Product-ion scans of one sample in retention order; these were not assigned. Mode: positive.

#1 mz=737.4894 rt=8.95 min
ProductMz	Relative intensity
735.4763	100
735.5098	61
222.1209	50
416.0612	50
418.2808	50
410.1953	49
697.4474	46
239.0892	42
222.1743	41
675.4760	41
701.3214	41
734.5009	41
323.1409	39
184.1019	38
226.9533	38
143.0677	37
280.0936	37
353.1416	36

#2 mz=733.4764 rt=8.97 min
ProductMz	Relative intensity
733.4818	100
673.4580	57
561.3434	43
279.0797	39
730.4875	32
731.5265	30
621.3449	28
622.3613	28
694.5966	27
161.0920	26
187.0787	26
730.4465	26
731.6072	26
239.0832	25
397.4251	25
731.4673	25
211.0902	25
431.1956	25

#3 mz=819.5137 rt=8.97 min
ProductMz	Relative intensity
305.1011	100
819.5174	83
363.1649	44
816.5587	44
287.0934	42
304.1962	40
283.1156	37
316.1524	37
242.1676	36
761.5054	36
488.3233	35
207.0325	34
134.9030	34
201.7824	33
244.1757	33
306.1015	33
513.0073	32
243.1070	32

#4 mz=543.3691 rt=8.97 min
ProductMz	Relative intensity
540.3932	100
541.4007	63
539.3740	32
541.8151	26
147.1194	25
183.1090	24
181.0116	23
360.3030	23
372.2137	23
219.7631	22
226.9765	22
335.1143	22
144.9332	21
353.2466	21
517.3713	21
136.0962	20
111.1102	20
145.0098	19

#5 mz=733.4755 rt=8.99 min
ProductMz	Relative intensity
733.4831	100
279.0860	39
233.0802	30
297.1053	27
621.3677	26
617.3931	25
673.4674	25
561.3392	21
128.0605	20
730.5015	19
120.9575	16
562.3356	16
255.0969	16
261.0753	15
267.9125	15
191.0728	15
449.2091	14
462.3035	14

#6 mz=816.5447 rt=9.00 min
ProductMz	Relative intensity
816.5545	100
644.4072	57
533.2924	51
215.1116	48
814.3340	47
305.1642	43
780.5851	42
300.1450	41
192.1325	40
186.1218	39
263.1094	37
306.0983	37
814.5135	37
101.0598	36
104.0733	35
118.0961	35
305.1240	35
312.1768	35

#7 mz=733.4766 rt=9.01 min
ProductMz	Relative intensity
733.4819	100
621.3562	40
674.4661	38
561.3380	31
189.0896	31
261.0747	31
207.1004	25
279.0867	23
233.0809	23
297.1015	22
673.4626	19
622.3586	17
249.0989	16
235.0982	15
449.2086	15
563.3534	13
618.3952	13
259.1885	13

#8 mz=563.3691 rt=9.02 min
ProductMz	Relative intensity
563.3688	100
234.2425	28
561.3974	19
561.3411	17
238.0320	15
512.7957	12
478.8347	12
537.4554	12
177.1497	11
383.1331	11
113.1271	11
560.3643	10
360.2277	10
358.7182	9
503.3967	9
385.8728	8
216.1754	8
483.2612	7

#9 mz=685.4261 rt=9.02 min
ProductMz	Relative intensity
685.4284	100
683.4337	23
537.3919	20
682.4232	19
412.2986	16
256.1438	15
173.0748	14
551.3032	13
635.5605	13
421.2459	12
663.4080	12
282.2612	11
307.0984	11
359.0312	11
561.3447	11
624.4666	11
643.3735	11
683.2450	11

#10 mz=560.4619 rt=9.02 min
ProductMz	Relative intensity
557.4587	100
151.1470	98
520.8226	93
375.9828	87
121.0954	83
145.1010	76
197.0914	67
165.1606	65
181.1778	63
287.1779	63
231.1003	61
211.1163	59
379.2006	59
172.9260	57
455.4390	56
149.1252	54
349.1513	54
387.2346	54

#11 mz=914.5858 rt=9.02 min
ProductMz	Relative intensity
911.6360	100
795.5524	85
314.1880	82
796.5801	76
336.1604	72
399.2049	72
627.3945	70
281.8367	67
343.1819	67
400.1754	67
682.4337	67
346.1898	63
372.1920	63
896.5604	63
265.9591	60
344.1906	59
395.3727	59
133.0921	57

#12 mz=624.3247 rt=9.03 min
ProductMz	Relative intensity
621.4111	100
622.4179	47
242.9567	42
230.1101	36
580.3264	33
105.0005	28
581.3237	27
159.0446	25
412.1397	23
311.2927	23
130.0354	22
621.5161	21
224.9393	19
149.0791	17
105.0309	16
312.2965	15
605.5922	15
467.2037	15

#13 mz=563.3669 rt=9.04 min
ProductMz	Relative intensity
561.3967	100
561.3704	88
163.1512	53
521.3954	46
560.5176	46
448.3186	45
143.0251	44
503.4060	44
560.3270	43
522.2002	42
536.7224	42
481.2509	41
491.3061	40
560.2940	39
552.9077	38
560.3907	37
282.2915	36
541.4823	36

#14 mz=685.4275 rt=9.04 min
ProductMz	Relative intensity
685.4324	100
682.4719	45
537.3979	41
683.6045	37
624.0840	34
512.6789	31
683.4341	31
287.3063	28
560.3505	27
171.0754	26
606.4104	26
422.1577	25
463.2542	23
538.3995	22
662.4399	22
656.4293	22
158.9608	21
175.1343	21

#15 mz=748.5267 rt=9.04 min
ProductMz	Relative intensity
688.5094	100
709.3905	98
235.0133	88
748.5341	81
711.3761	78
710.3789	73
394.2142	62
693.3486	61
554.4041	57
334.2080	55
117.0925	53
316.1917	53
746.4694	52
537.3943	51
352.1407	50
488.5131	50
205.8060	48
689.4781	48

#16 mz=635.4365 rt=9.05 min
ProductMz	Relative intensity
633.4385	100
635.4441	72
122.0976	59
521.3036	34
364.2244	28
535.6669	27
409.1722	25
242.1741	24
139.1128	24
129.0839	23
144.0744	23
151.0761	21
523.3652	21
123.0947	21
554.8704	21
159.9662	20
291.2127	20
328.1988	19

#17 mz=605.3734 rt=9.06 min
ProductMz	Relative intensity
537.3950	100
538.3967	64
273.1147	14
372.2301	13
224.1672	12
361.2303	12
563.4937	12
540.4024	11
347.0911	10
280.9859	10
513.3875	9
561.4167	9
370.2168	9
165.9292	9
566.4156	9
603.3939	9
182.9372	9
388.3800	9

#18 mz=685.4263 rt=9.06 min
ProductMz	Relative intensity
685.4361	100
537.3874	15
281.0560	13
371.8616	13
109.1076	12
285.0139	11
403.2645	11
683.3350	11
360.2398	10
511.9679	10
255.1324	10
682.4299	9
683.4910	9
496.2693	9
528.6155	9
664.4557	9
573.3210	9
577.3694	9

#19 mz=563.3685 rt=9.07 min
ProductMz	Relative intensity
561.3526	100
245.1664	95
561.3906	87
113.1316	85
364.3009	84
507.3622	74
546.8132	72
375.2430	70
561.4940	67
275.1842	62
437.2917	59
560.3702	59
226.9512	57
253.9733	56
132.0795	54
486.2948	54
522.3329	54
555.0682	52

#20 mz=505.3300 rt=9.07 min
ProductMz	Relative intensity
505.3306	100
486.3431	17
135.1231	15
501.9297	15
184.8833	14
351.2304	14
503.4255	13
252.1369	13
405.2373	13
313.1875	13
425.2022	12
465.3215	12
363.1849	12
313.2315	12
351.3013	12
364.8177	11
442.4178	11
503.3107	11

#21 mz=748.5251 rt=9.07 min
ProductMz	Relative intensity
709.3702	100
537.4080	60
711.3710	52
679.4769	33
588.3975	28
504.8279	27
745.4942	26
603.8849	25
182.0835	25
710.3817	25
168.0666	24
424.2711	24
228.0786	23
538.3857	23
606.3917	23
709.1783	23
129.9925	22
576.3751	22

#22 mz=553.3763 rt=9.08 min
ProductMz	Relative intensity
313.1817	100
551.3355	19
315.1799	15
550.6203	15
314.1790	14
219.9020	13
316.1950	13
187.1496	13
551.6247	13
312.2928	12
111.0830	11
533.3352	11
317.3215	11
320.8662	11
237.9614	11
129.9895	10
165.1683	10
263.2017	10

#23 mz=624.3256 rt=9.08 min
ProductMz	Relative intensity
105.0008	100
149.0612	51
242.9591	39
621.4097	37
159.0403	34
622.4213	33
311.2977	32
230.1130	29
538.3981	23
262.0860	20
244.9536	20
502.2901	17
411.1480	16
579.3322	15
113.9457	14
143.0608	13
272.1446	13
187.0698	13

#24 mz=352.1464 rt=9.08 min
ProductMz	Relative intensity
159.0398	100
160.0448	22
105.0369	19
252.1490	19
230.1194	16
55.9492	13
230.1452	13
212.1529	12
264.1790	11
339.1600	11
187.0723	10
140.9309	10
179.0622	10
322.1331	9
349.2555	9
200.1517	9
212.1326	9
236.1595	9

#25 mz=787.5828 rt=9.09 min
ProductMz	Relative intensity
105.0018	100
787.5802	75
106.9930	61
226.9475	59
122.0930	43
785.5018	39
187.0706	37
784.8281	35
240.9520	33
437.2658	33
186.1218	33
274.0952	32
371.2431	31
553.4082	31
127.0746	28
553.3521	28
571.3770	28
273.1996	28

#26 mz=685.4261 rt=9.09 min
ProductMz	Relative intensity
685.4329	100
683.4215	15
149.0426	11
154.0902	11
683.4394	10
139.1503	10
152.1052	9
123.0813	9
170.1134	9
471.5284	8
539.3857	8
225.0467	8
286.0121	8
537.3916	8
502.3747	8
573.3007	8
682.4109	8
538.3953	8

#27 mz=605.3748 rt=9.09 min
ProductMz	Relative intensity
537.3952	100
538.4003	20
539.3887	17
72.9874	9
364.7371	9
540.3986	8
265.9559	8
329.2018	8
337.1324	7
377.2227	7
124.0881	7
130.0399	7
289.1003	7
94.0622	7
177.1285	6
603.5533	6
370.2314	6
493.3638	6

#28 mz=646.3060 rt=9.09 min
ProductMz	Relative intensity
646.3134	100
220.0397	97
643.3887	53
603.4355	49
623.7108	42
188.1175	41
537.3932	40
228.9540	40
105.0035	38
644.5403	38
620.9948	37
644.4421	37
144.0743	36
245.1179	36
130.0036	35
350.1439	35
406.1011	35
526.6667	35

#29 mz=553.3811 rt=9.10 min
ProductMz	Relative intensity
313.1794	100
314.1838	32
315.1789	12
551.3748	12
553.3853	12
550.6315	10
312.1691	10
263.1966	9
551.6199	8
211.1367	8
212.1501	8
252.8417	7
235.9658	7
179.9182	7
173.0413	7
174.0980	7
186.0757	6
188.0575	6

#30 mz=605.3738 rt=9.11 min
ProductMz	Relative intensity
537.3893	100
538.3909	69
539.4102	29
539.3768	20
603.4073	20
603.4430	19
117.0938	14
104.9992	14
335.0162	14
538.0787	14
602.3441	14
422.1453	14
565.4456	14
603.3018	14
605.3690	14
519.3748	13
265.9484	13
583.4576	13

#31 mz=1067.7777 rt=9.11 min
ProductMz	Relative intensity
553.3861	100
313.1808	96
554.3897	41
555.3917	20
314.1854	20
537.3961	13
315.1786	12
316.1810	8
539.3907	7
556.3939	6
551.3641	6
261.7520	6
378.8636	6
451.4890	6
311.9448	5
609.2416	5
226.9505	5
435.0878	5

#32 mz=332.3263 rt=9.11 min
ProductMz	Relative intensity
240.2694	100
91.0556	24
65.9525	23
290.1606	20
196.9322	19
272.0987	19
232.1364	17
194.0963	17
217.1100	17
264.1565	17
176.8717	16
202.0937	16
138.1286	15
184.1098	15
201.0414	15
106.0645	14
148.9771	14
208.8207	14

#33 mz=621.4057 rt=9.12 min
ProductMz	Relative intensity
242.9565	100
240.9593	88
578.3392	44
409.1470	30
577.3320	29
579.3242	26
411.1443	26
621.4142	24
105.0016	21
170.9330	18
159.0405	16
410.1499	14
331.1053	14
180.9449	13
243.9571	11
619.4002	11
241.9589	11
186.9484	10

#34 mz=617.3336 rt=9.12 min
ProductMz	Relative intensity
240.9577	100
577.3304	74
409.1477	73
242.9569	44
579.3315	36
168.9365	24
241.9618	17
411.1418	17
222.9501	14
578.3345	13
170.9377	10
180.9422	10
580.3320	10
204.9787	9
410.1458	9
580.3696	9
313.1811	8
86.1036	7

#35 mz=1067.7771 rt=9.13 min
ProductMz	Relative intensity
553.3891	100
313.1807	65
554.3963	37
555.3958	17
537.3935	15
314.1851	13
538.4039	7
315.1752	7
263.1976	4
556.3881	4
362.9195	4
52.0521	4
264.2064	3
539.4123	3
555.1949	3
331.1845	3
254.9131	3
408.6583	3

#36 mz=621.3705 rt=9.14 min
ProductMz	Relative intensity
240.9581	100
579.3383	71
242.9571	58
577.3364	42
409.1440	41
411.1436	37
578.3373	36
241.9640	32
178.9348	27
412.1477	23
149.0583	20
170.9337	20
243.9547	19
580.3387	19
313.1833	16
553.3917	16
183.9454	16
222.9788	15

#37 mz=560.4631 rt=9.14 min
ProductMz	Relative intensity
558.1393	100
196.9429	95
165.1635	82
359.8736	82
330.1241	81
518.2923	79
557.6409	79
558.4590	75
238.7763	74
272.8648	74
557.4012	72
462.2873	70
557.4529	68
317.1769	65
346.2277	63
370.3510	63
533.3073	61
387.3922	60

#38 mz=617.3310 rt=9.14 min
ProductMz	Relative intensity
240.9602	100
242.9560	45
577.3383	33
168.9378	24
222.9522	21
411.1381	20
409.1414	15
578.3339	14
329.1041	13
313.1814	13
579.3301	12
186.9496	11
241.9624	10
170.9366	9
224.9381	8
331.1017	8
162.9406	7
271.2234	7

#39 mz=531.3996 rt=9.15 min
ProductMz	Relative intensity
143.0188	100
105.0001	100
115.0204	45
106.9972	22
161.0259	18
320.1255	14
264.1567	14
144.0181	13
343.2634	13
49.9836	13
273.2822	13
529.3793	12
134.0354	12
104.9769	12
470.2203	11
448.2472	11
108.0477	11
111.1167	11

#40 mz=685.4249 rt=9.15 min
ProductMz	Relative intensity
685.4279	100
537.3990	20
433.2343	9
379.7400	9
105.0034	9
187.9184	9
313.1890	8
422.9516	8
682.1277	8
248.9421	8
199.9042	7
613.8984	7
158.9659	7
293.1453	7
648.3617	7
284.1977	7
664.4499	7
249.1149	7

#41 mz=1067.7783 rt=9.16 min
ProductMz	Relative intensity
553.3890	100
313.1803	87
554.3911	52
555.3918	17
314.1830	15
537.3871	13
538.4070	7
263.1957	6
556.3951	6
280.3254	5
158.9609	4
208.2489	4
539.3727	4
553.9755	4
273.1703	4
551.9396	4
794.7115	4
555.2004	4

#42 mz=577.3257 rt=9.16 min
ProductMz	Relative intensity
240.9597	100
242.9556	36
577.3318	34
244.0082	17
535.3817	17
552.8471	16
575.3527	16
168.9402	16
468.1810	16
152.9215	15
145.0964	14
224.9472	14
305.2321	14
410.1508	14
290.7817	14
411.1382	14
186.9473	14
196.9408	13

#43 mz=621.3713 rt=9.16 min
ProductMz	Relative intensity
240.9590	100
242.9594	46
577.3260	35
313.1794	31
409.1476	31
411.1435	27
170.9393	22
168.9404	22
241.9614	22
314.1848	20
579.3408	20
553.3943	18
410.1559	17
90.9839	17
220.9986	14
580.3318	14
387.7758	14
97.0625	13

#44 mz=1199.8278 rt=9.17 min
ProductMz	Relative intensity
537.3960	100
685.4312	43
538.3975	41
539.3919	27
686.4270	11
297.1494	9
540.4019	8
329.9393	7
552.3278	7
791.8749	6
409.7207	6
172.2072	6
296.8544	6
687.4316	6
236.8148	6
664.9477	6
685.5070	6
511.7873	6

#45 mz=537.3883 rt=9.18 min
ProductMz	Relative intensity
537.3922	100
369.2008	4
444.3276	4
102.0647	4
145.0141	3
336.8025	3
140.9852	3
143.0178	3
406.0700	3
370.2502	3
215.7921	3
287.8831	3
213.1716	3
535.3484	3
428.3506	3
495.4214	3
211.1278	3
335.0122	3

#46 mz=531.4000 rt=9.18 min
ProductMz	Relative intensity
143.0165	100
105.0009	63
161.0282	52
115.0173	27
260.9023	25
107.0003	24
144.0245	23
54.0846	19
349.1883	19
60.9327	17
105.0276	17
345.2034	17
284.8081	16
144.0862	15
177.0251	15
529.3235	15
488.2441	15
381.8016	14

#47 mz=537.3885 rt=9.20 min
ProductMz	Relative intensity
537.3929	100
369.2009	5
370.2278	4
513.2606	4
175.1396	4
221.8486	4
158.9684	4
162.9465	4
199.1423	3
244.8328	3
511.5665	3
534.5161	3
165.8418	3
344.6882	3
246.9613	3
423.1316	3
136.1173	3
535.3436	3

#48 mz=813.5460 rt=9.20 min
ProductMz	Relative intensity
813.5450	100
537.3842	94
226.9460	61
538.3922	60
344.2782	48
403.1415	44
221.1406	43
286.3087	39
177.0519	38
287.0770	38
215.0679	35
283.0110	34
197.9727	34
412.1495	34
485.0660	34
228.9573	33
539.4049	33
115.0789	32

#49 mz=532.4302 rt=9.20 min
ProductMz	Relative intensity
143.0165	100
513.9462	86
335.0346	69
159.8555	68
191.0692	68
513.2696	68
161.0227	65
343.2744	65
488.3153	62
173.0806	61
115.0186	59
162.0194	59
115.0768	58
308.1634	55
409.8133	55
463.9699	54
111.1208	53
369.2213	53

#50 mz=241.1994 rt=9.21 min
ProductMz	Relative intensity
95.0882	100
171.1030	70
210.1373	67
226.1650	59
208.1110	57
130.0582	54
170.0960	51
123.1152	49
133.9801	47
189.9401	43
239.1175	43
142.0817	40
131.0862	37
99.1125	36
168.0819	33
238.8713	29
239.1531	24

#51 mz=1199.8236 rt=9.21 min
ProductMz	Relative intensity
537.3945	100
538.3918	61
685.4379	50
686.4089	19
539.3905	16
540.3924	14
403.1281	11
299.0669	11
686.4514	10
697.9799	10
226.9486	10
869.7438	10
541.0194	10
523.7661	9
684.3699	9
845.0222	9
382.8413	9
537.6867	9

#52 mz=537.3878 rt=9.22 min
ProductMz	Relative intensity
537.3920	100
278.1938	6
463.1564	6
416.9686	6
109.0988	6
226.9442	5
369.1890	5
464.6569	5
223.1760	5
253.2950	5
260.8677	5
265.0571	5
368.7096	5
527.7602	5
198.9713	4
252.3172	4
343.3118	4
117.0152	4

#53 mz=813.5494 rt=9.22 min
ProductMz	Relative intensity
813.5515	100
301.2052	32
511.3512	32
725.4744	32
744.7609	31
452.7341	30
424.1195	30
117.0884	29
392.0641	29
303.1150	28
540.3954	26
452.2430	26
585.6489	26
283.1454	24
293.2036	24
502.1618	24
187.0194	24
811.4700	24

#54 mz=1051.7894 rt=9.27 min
ProductMz	Relative intensity
537.3911	100
538.3947	42
540.3976	10
539.3937	8
129.0548	8
369.2253	6
537.2591	6
371.2119	5
107.9626	5
580.1541	5
536.8227	5
676.5544	5
537.2978	5
254.8517	5
385.8136	5
123.9372	5
240.0689	5
334.9063	5

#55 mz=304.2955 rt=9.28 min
ProductMz	Relative intensity
212.2366	100
151.0024	65
176.9190	56
202.9176	55
106.0622	49
134.9214	48
210.1195	47
274.1442	45
225.0911	43
228.1834	41
155.8764	39
249.8562	38
218.8610	37
194.9037	36
178.9714	33
121.9664	32
288.8360	30
172.9388	29

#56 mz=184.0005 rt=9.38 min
ProductMz	Relative intensity
101.9498	100
108.8890	44
170.0976	37
97.9939	32
139.9613	32
97.9612	31
118.9649	31
132.9520	31
116.9803	30
126.9690	30
112.9534	29
118.9428	28
169.9290	28
106.9187	26
120.9048	26
169.0764	26
171.1063	23
100.9330	20

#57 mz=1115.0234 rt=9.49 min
ProductMz	Relative intensity
194.0324	100
196.0318	38
228.1865	23
134.9769	19
192.0108	19
204.0192	19
197.0410	19
839.1524	18
1050.7722	18
671.8156	15
176.0043	13
846.2244	13
164.9789	13
405.4203	13
190.9560	12
903.3723	12
831.9665	11
975.5034	11

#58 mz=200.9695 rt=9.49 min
ProductMz	Relative intensity
128.9492	100
141.9635	39
121.9510	37
128.0591	33
115.9686	30
117.9293	30
128.9706	28
131.9716	27
185.9343	27
199.0548	27
113.9647	26
134.9399	25
170.0743	20
146.9528	19
116.9481	17
135.9429	12

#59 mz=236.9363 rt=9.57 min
ProductMz	Relative intensity
183.9153	100
140.9737	49
156.9024	47
207.9475	47
168.9265	43
208.0108	43
164.8055	42
166.0086	42
165.9060	41
128.9574	39
177.9217	38
134.9079	37
181.9263	37
173.0048	36
194.1021	36
150.9173	35
235.0387	34
199.9352	34

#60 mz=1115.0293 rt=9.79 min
ProductMz	Relative intensity
194.0345	100
196.0310	63
195.0362	44
73.0777	30
192.0196	27
121.9249	22
204.0112	22
107.9712	22
321.2019	22
946.6723	21
653.8112	20
119.9812	19
677.9600	18
558.8725	18
221.9910	17
900.5889	17
204.0482	17
193.9385	16

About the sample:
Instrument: maXis
Study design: A library of known pharmacologically active compounds was pooled by plate row and analysed by LC-MS/MS to build reference spectra for a spectral library. Each run holds a pool of compounds from one library stock plate, with no biological comparison.
Run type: standard
Dose: 10 µM
Extract: methanol
Data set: NIH Pharmacologically Active Library
